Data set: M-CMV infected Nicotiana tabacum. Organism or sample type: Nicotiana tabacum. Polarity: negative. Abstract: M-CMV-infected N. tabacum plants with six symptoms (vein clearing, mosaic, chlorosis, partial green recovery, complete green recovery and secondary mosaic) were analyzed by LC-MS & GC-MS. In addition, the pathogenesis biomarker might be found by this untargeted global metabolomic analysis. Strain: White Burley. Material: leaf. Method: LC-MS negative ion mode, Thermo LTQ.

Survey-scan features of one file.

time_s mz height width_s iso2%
354 709.5 5.8e3 5 -
354 690.3 3.3e3 8 -
354 656.6 3.3e3 4 -
354 228.4 2.7e3 4 -
354 577.8 2.0e3 12 -
354 895.3 1.9e3 8 -
354 423.6 1.6e3 2 -
354 393.9 1.4e3 3 -
354 323.4 1.3e3 12 -
354 426.8 1.2e3 4 -
354 871.2 4.7e3 8 -
354 655.9 4.0e3 3 -
354 327.4 3.9e3 13 -
354 943.0 3.6e3 10 -
354 609.0 3.5e3 7 -
354 389.3 3.3e3 9 -
354 679.9 3.1e3 3 -
354 678.8 2.8e3 10 -
354 508.1 2.7e3 4 -
354 98.3 2.7e3 3 -
354 549.6 2.6e3 4 -
354 672.5 2.4e3 6 -
354 692.6 2.3e3 4 -
354 686.7 2.3e3 5 -
354 733.8 2.0e3 9 -
354 771.8 1.6e3 6 -
354 756.7 1.2e3 3 -
354 453.6 1.1e3 7 -
355 665.9 5.8e3 6 -
355 505.7 5.0e3 14 -
355 889.1 4.1e3 9 -
355 609.5 2.4e3 2 -
355 523.6 2.4e3 11 -
355 704.7 2.4e3 4 -
355 338.5 2.3e3 6 -
355 294.3 2.1e3 11 -
355 94.1 1.9e3 2 -
355 211.2 1.9e3 4 -
355 415.1 1.8e3 3 -
355 391.5 1.5e3 5 -
355 209.2 1.2e3 8 -
355 828.4 5.4e3 11 -
355 590.8 4.2e3 15 -
355 656.9 2.8e3 11 -
355 566.6 2.6e3 5 -
355 707.5 2.2e3 9 -
355 657.8 2.1e3 6 -
355 111.0 1.9e3 3 -
355 535.4 1.8e3 9 -
355 779.1 1.8e3 3 -
355 491.5 1.7e3 4 -
355 361.5 1.6e3 7 -
355 191.2 1.5e3 10 -
355 504.8 1.3e3 4 -
355 692.1 4.1e3 7 -
355 695.4 3.6e3 17 -
355 570.0 3.4e3 2 -
355 370.6 2.4e3 5 -
355 421.5 2.2e3 5 -
355 337.6 1.4e3 5 -
356 554.6 4.7e3 2 -
356 547.6 4.1e3 27 -
356 545.6 3.8e3 15 -
356 557.1 2.9e3 2 -
356 369.5 2.8e3 2 -
356 431.5 2.1e3 3 -
356 116.0 1.9e3 24 -
356 815.7 1.5e3 5 -
356 536.6 1.1e3 2 -
356 396.9 6.0e3 3 -
356 666.8 5.8e3 8 -
356 461.6 5.0e3 21 -
356 334.5 4.2e3 10 -
356 591.8 3.2e3 14 -
356 823.4 2.9e3 7 -
356 854.0 2.8e3 3 -
356 723.7 2.5e3 3 -
356 474.6 2.4e3 15 -
356 890.4 2.0e3 3 -
356 485.6 9.7e2 3 -
357 681.2 4.5e3 8 -
357 328.6 3.9e3 6 -
357 674.8 3.3e3 16 -
357 326.7 3.1e3 8 -
357 553.3 3.0e3 5 -
357 463.8 2.8e3 6 -
357 910.3 2.0e3 8 -
357 528.6 1.9e3 3 -
357 494.5 4.9e3 2 -
357 693.1 3.3e3 4 -
357 904.5 3.0e3 4 -
357 675.6 3.0e3 9 -
357 855.4 2.3e3 5 -
357 374.0 2.3e3 5 -
357 465.7 2.2e3 10 -
357 565.7 1.5e3 6 -
357 927.8 1.5e3 6 -
358 397.3 5.6e3 2 -
358 654.0 4.7e3 8 -
358 330.3 3.7e3 3 -
